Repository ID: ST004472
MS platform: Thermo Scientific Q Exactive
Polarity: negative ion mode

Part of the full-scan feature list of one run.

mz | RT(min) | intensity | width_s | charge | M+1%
530.006 | 14.63 | 1.7e5 | 14 | - | -
125.993 | 14.63 | 1.3e5 | 11 | - | -
99.037 | 14.63 | 7.9e4 | 21 | - | -
140.959 | 14.65 | 3.8e5 | 10 | - | -
141.967 | 14.65 | 3.2e5 | 7 | - | -
594.989 | 14.65 | 3.0e5 | 23 | - | -
545.972 | 14.65 | 2.8e5 | 11 | - | -
407.089 | 14.65 | 2.5e5 | 8 | - | -
628.476 | 14.65 | 2.4e5 | 7 | - | -
404.003 | 14.65 | 2.2e5 | 12 | - | -
280.978 | 14.65 | 1.8e5 | 22 | - | -
305.854 | 14.65 | 1.3e5 | 23 | - | -
345.218 | 14.65 | 9.9e4 | 13 | - | -
181.087 | 14.65 | 8.6e4 | 13 | - | -
182.012 | 14.67 | 5.3e5 | 42 | - | -
122.985 | 14.67 | 4.3e5 | 14 | - | -
141.051 | 14.67 | 1.8e5 | 13 | - | -
675.079 | 14.67 | 1.7e5 | 13 | - | -
204.988 | 14.67 | 1.7e5 | 6 | - | -
142.996 | 14.69 | 6.8e5 | 51 | - | -
838.082 | 14.69 | 4.0e5 | 17 | - | -
468.697 | 14.69 | 3.6e5 | 7 | - | -
118.969 | 14.69 | 2.9e5 | 14 | - | -
286.991 | 14.69 | 2.0e5 | 13 | - | -
141.123 | 14.69 | 1.8e5 | 26 | - | -
400.071 | 14.69 | 1.7e5 | 12 | - | -
632.066 | 14.69 | 1.6e5 | 7 | - | -
696.988 | 14.70 | 6.7e5 | 27 | - | -
116.972 | 14.70 | 6.2e5 | 31 | - | -
78.959 | 14.70 | 4.2e5 | 14 | - | -
570.091 | 14.70 | 3.3e5 | 9 | - | -
537.016 | 14.70 | 3.0e5 | 20 | - | -
920.084 | 14.70 | 2.4e5 | 8 | - | -
604.515 | 14.70 | 1.8e5 | 17 | - | -
444.984 | 14.70 | 1.6e5 | 20 | - | -
756.078 | 14.72 | 6.5e5 | 14 | 1 | 17
144.024 | 14.72 | 3.6e5 | 11 | - | -
534.492 | 14.72 | 3.2e5 | 12 | - | -
646.016 | 14.72 | 2.2e5 | 6 | - | -
282.957 | 14.72 | 8.9e4 | 13 | - | -
